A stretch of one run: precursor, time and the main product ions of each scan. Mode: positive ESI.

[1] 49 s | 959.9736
strong (>30%): 959.964
medium (5-30%): 194.950 597.009 612.652 704.721 819.652 830.583 867.653 892.124 943.745 944.012
weak (<5%): 950.200

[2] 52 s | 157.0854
strong (>30%): 157.086
medium (5-30%): 84.961 96.994 115.971 120.984 125.001 129.980 142.987

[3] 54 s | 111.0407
strong (>30%): 79.018 88.023
medium (5-30%): 100.054 100.088

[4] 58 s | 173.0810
strong (>30%): 173.081
medium (5-30%): 97.957 133.978 136.965 137.058 138.964 156.962 163.970

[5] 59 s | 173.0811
strong (>30%): 173.081
medium (5-30%): 130.038 148.051 150.010 155.028

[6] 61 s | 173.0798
strong (>30%): 173.077
medium (5-30%): 148.047 154.056 155.109 156.963

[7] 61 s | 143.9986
strong (>30%): 84.960 121.044 133.987
medium (5-30%): 128.872 130.092

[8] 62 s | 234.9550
strong (>30%): 189.044 201.950 207.058 208.022 208.137 209.035 211.962 213.922 216.952 234.953

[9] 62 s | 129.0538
strong (>30%): 116.561 129.052

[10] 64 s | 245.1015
strong (>30%): 245.099
medium (5-30%): 121.108 128.087 183.944 186.960 221.033 229.013
weak (<5%): 184.938

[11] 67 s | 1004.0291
strong (>30%): 943.995
medium (5-30%): 622.013 628.648 712.689 785.663 790.121 853.149 925.695 934.078 943.452 944.109 944.318 944.912 944.970 945.020 978.631 984.703
weak (<5%): 195.882

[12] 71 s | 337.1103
strong (>30%): 133.065 241.196 272.125 308.907 335.157 337.107
medium (5-30%): 101.061 149.024 275.914 310.908 318.201 322.136 335.218

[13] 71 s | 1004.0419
strong (>30%): 944.005
medium (5-30%): 158.091 225.112 416.802 522.882 760.373 859.105 941.724 944.978 945.098 946.000 948.577
weak (<5%): 806.567 897.596 938.040

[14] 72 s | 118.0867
strong (>30%): 118.066 118.087

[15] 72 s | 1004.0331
strong (>30%): 943.992
medium (5-30%): 754.183 772.239 894.856 921.994 923.006 944.171 945.000
weak (<5%): 956.561

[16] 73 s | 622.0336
strong (>30%): 228.985 264.841 285.949 309.944 331.949 388.282 389.844 391.969 393.982 415.984 428.265 446.860 452.806 477.995 518.313 539.998 540.684 576.722

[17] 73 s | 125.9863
strong (>30%): 84.959 99.006 106.994 117.018 124.014 125.987
medium (5-30%): 114.049

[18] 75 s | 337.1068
strong (>30%): 337.107
medium (5-30%): 101.064 115.077 165.058 262.878 290.900 290.969 326.091 335.155
weak (<5%): 310.866

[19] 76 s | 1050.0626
strong (>30%): 129.052
medium (5-30%): 130.054 131.058 789.672 922.036 1023.964
weak (<5%): 973.514 1047.971

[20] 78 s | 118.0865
strong (>30%): 99.052 118.086

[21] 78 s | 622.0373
strong (>30%): 622.032
medium (5-30%): 227.934 320.879 331.947 332.947 333.950 350.878 351.956 378.910 390.805 433.983 434.784 455.975 476.003 477.990 524.333 537.762 586.421

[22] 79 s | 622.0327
strong (>30%): 622.031
medium (5-30%): 203.992 247.935 267.055 274.954 364.833 399.374 406.440 418.879 440.860 468.150 523.028 539.987
weak (<5%): 548.122

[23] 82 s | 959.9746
strong (>30%): 959.968
medium (5-30%): 443.504 489.995 581.690 619.935 675.952 766.609 809.641 819.835 875.327 941.504
weak (<5%): 705.753 765.821 943.966

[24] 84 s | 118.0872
strong (>30%): 118.088
medium (5-30%): 82.013

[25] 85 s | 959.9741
strong (>30%): 135.006 432.914 470.721 654.994 702.738 713.196 906.616 913.764
medium (5-30%): 839.619

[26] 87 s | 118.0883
strong (>30%): 118.086
medium (5-30%): 99.957

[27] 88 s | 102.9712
strong (>30%): 84.959
medium (5-30%): 85.028 88.024

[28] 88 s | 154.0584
strong (>30%): 125.004 154.058
medium (5-30%): 107.951 136.087

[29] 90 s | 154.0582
strong (>30%): 154.059
medium (5-30%): 110.032 124.973 125.011 127.009 132.045

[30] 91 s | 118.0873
strong (>30%): 118.089
medium (5-30%): 117.903 118.026

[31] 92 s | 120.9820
strong (>30%): 84.960 102.970 120.979
medium (5-30%): 85.963 102.013
weak (<5%): 85.098

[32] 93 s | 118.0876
strong (>30%): 118.086
medium (5-30%): 102.016

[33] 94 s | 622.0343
strong (>30%): 268.992 287.950 291.978 311.947 329.963 331.971 366.165 375.820 393.975 428.851 455.997
medium (5-30%): 225.964 292.936 345.760 404.814 476.997 541.011 556.839

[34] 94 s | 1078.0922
strong (>30%): 157.085
medium (5-30%): 157.047 158.088 600.778 947.447 998.005
weak (<5%): 943.988

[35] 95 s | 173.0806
strong (>30%): 173.077
medium (5-30%): 85.030 127.076 133.978 150.011 154.061

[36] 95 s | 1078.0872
strong (>30%): 157.050 157.085
medium (5-30%): 157.115 158.085 159.090 532.312 890.561 943.994
weak (<5%): 158.197 736.661 816.626 992.867

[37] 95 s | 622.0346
strong (>30%): 622.030
medium (5-30%): 267.939 312.927 324.853 353.951 356.832 369.896 393.983 415.974 448.856 534.779 539.995 554.512 558.020 562.810 570.277 589.738 602.787

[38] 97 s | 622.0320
strong (>30%): 622.032
medium (5-30%): 245.935 269.941 288.929 442.302 445.382 457.999 459.392 465.881 471.555 475.988 476.996 477.972 512.780 526.800 540.004 558.026 558.280

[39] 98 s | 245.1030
strong (>30%): 245.100
medium (5-30%): 203.001

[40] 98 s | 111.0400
strong (>30%): 97.031
medium (5-30%): 79.015

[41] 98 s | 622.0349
strong (>30%): 392.838 622.032
medium (5-30%): 269.930 290.010 304.950 369.874 371.997 373.963 393.963 407.326 410.835 413.969 420.834 478.021 538.753 540.000 571.889 607.254

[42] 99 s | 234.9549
strong (>30%): 110.974 207.051 234.952
medium (5-30%): 181.044 189.042 206.993 207.192 219.056
weak (<5%): 209.195

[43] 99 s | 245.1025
strong (>30%): 245.102
medium (5-30%): 185.083 227.054

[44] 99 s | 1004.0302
strong (>30%): 943.991
medium (5-30%): 84.081 637.701 662.670 746.201 800.729 874.583 896.726 944.984
weak (<5%): 84.912 397.889 728.566 943.895 945.996

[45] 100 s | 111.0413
strong (>30%): 88.023 89.023 91.032 97.029 109.036

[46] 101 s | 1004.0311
strong (>30%): 943.988
medium (5-30%): 157.045 456.303 507.494 673.551 714.112 760.720 790.574 814.546 823.725 829.754 875.781 901.995 922.871 929.101 944.982 945.998
weak (<5%): 852.603

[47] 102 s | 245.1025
strong (>30%): 245.101
medium (5-30%): 98.986 128.073 186.007 187.177
weak (<5%): 227.127

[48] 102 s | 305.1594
strong (>30%): 251.917 263.902 305.158
medium (5-30%): 187.034 247.033 250.932 286.033 303.139
weak (<5%): 193.054

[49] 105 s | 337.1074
strong (>30%): 149.133 256.890 298.063 310.002 313.906 328.375 335.165 337.108
medium (5-30%): 216.893 276.927 319.127

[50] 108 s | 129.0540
strong (>30%): 98.517 105.020 129.053
medium (5-30%): 115.503

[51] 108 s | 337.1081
strong (>30%): 335.167 337.112
medium (5-30%): 166.070 308.931 312.925 326.922 335.213
weak (<5%): 205.008

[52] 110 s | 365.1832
strong (>30%): 173.158 177.114 220.935 236.914 249.102 265.078 303.034 316.924 317.195 321.121 330.334 348.322

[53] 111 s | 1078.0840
strong (>30%): 157.083
medium (5-30%): 157.050 158.089 921.999 922.054 930.225 938.817 957.068
weak (<5%): 784.590 944.021 944.147 944.987 986.629

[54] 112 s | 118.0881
strong (>30%): 87.018 115.501 118.085
medium (5-30%): 100.038

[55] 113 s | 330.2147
strong (>30%): 313.200
medium (5-30%): 101.061 145.089 149.044 207.126 247.116 265.178 295.911 309.046 310.907 314.147 314.199 319.902 328.073
weak (<5%): 294.895

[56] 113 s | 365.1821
strong (>30%): 365.179
medium (5-30%): 116.079 198.986 207.885 216.106 250.969 272.968 289.907 291.012 299.876 321.130
weak (<5%): 218.021 362.875

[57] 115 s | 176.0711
strong (>30%): 158.006 163.031 176.069
medium (5-30%): 112.993 117.939 119.002 141.049 146.962 148.028 154.057 156.980 158.952 168.980

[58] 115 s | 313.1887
strong (>30%): 279.927 313.191
medium (5-30%): 101.060 149.059 149.087 173.834 177.107 195.117 207.118 207.192 221.921 269.155 294.918 311.049

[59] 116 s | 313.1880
strong (>30%): 101.059 133.086 145.090 195.143 196.919 207.124 225.075 251.153 268.886 269.072 277.906 288.994 290.908 294.922
medium (5-30%): 248.898 258.894 296.924

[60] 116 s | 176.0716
strong (>30%): 176.071
medium (5-30%): 132.051 138.964 154.055 156.975 159.105
weak (<5%): 152.864 155.041 155.060 155.094 158.000

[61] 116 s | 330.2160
strong (>30%): 313.190 314.191
medium (5-30%): 125.097 149.065 164.927 184.943 276.896 278.133 278.835 294.910 296.910 301.168 314.277
weak (<5%): 101.064 209.238 317.088

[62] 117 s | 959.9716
strong (>30%): 959.964
medium (5-30%): 129.057 431.109 457.961 521.732 570.748 597.272 600.748 652.829 681.468 685.266 687.367 779.869 784.088 814.688 888.315 943.968 957.964

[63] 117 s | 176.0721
strong (>30%): 118.086 146.022 157.998 159.005
medium (5-30%): 156.805

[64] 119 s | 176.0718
strong (>30%): 154.058 176.071
medium (5-30%): 95.971 124.977 140.964 156.960 158.001
weak (<5%): 125.004 130.999 158.969

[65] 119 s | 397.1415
strong (>30%): 351.131
medium (5-30%): 219.057 263.083 307.107 352.137
weak (<5%): 175.027 193.037 207.055 264.085 296.162 301.848 351.245

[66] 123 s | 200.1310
strong (>30%): 95.085 154.124 200.129
medium (5-30%): 112.112 113.119 119.962 155.122 158.968 159.967 161.059 181.086 182.109
weak (<5%): 112.132

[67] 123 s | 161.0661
strong (>30%): 161.066
medium (5-30%): 84.956 120.976 139.051 143.996 145.026 148.057
weak (<5%): 89.942 117.039 118.942 126.046 138.991 139.183

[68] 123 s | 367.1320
strong (>30%): 321.122
medium (5-30%): 189.052 233.068 251.080 277.095 322.130 365.180
weak (<5%): 167.073 295.108 323.129 340.867

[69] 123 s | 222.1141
strong (>30%): 222.113
medium (5-30%): 109.106 116.050 117.104 175.032 180.944 185.883
weak (<5%): 175.078

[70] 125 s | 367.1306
strong (>30%): 321.124
medium (5-30%): 189.041 233.070 251.082 277.091 322.119
weak (<5%): 234.069 332.883

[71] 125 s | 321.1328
strong (>30%): 321.135
medium (5-30%): 99.081 161.060 193.067 203.950 213.090 216.069 232.937 254.878 281.127 283.026 299.902 307.941 311.937
weak (<5%): 207.055 256.072 259.053 303.861

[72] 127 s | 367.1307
strong (>30%): 321.123
medium (5-30%): 207.058 233.075 251.080 277.099 322.127
weak (<5%): 189.045

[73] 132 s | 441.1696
strong (>30%): 395.160
medium (5-30%): 263.078 307.106 351.134 396.161
weak (<5%): 193.039 219.056 397.176

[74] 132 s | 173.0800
strong (>30%): 173.081
medium (5-30%): 115.971 128.118 133.979 154.954

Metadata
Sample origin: Homo sapiens
Mass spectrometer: maXis
Extract: ethanol-water 1:1
Clinical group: healthy
Material: facial skin swab
Method: C18 reverse phase, ESI positive, maXis
Dataset: Shiseido skin samples
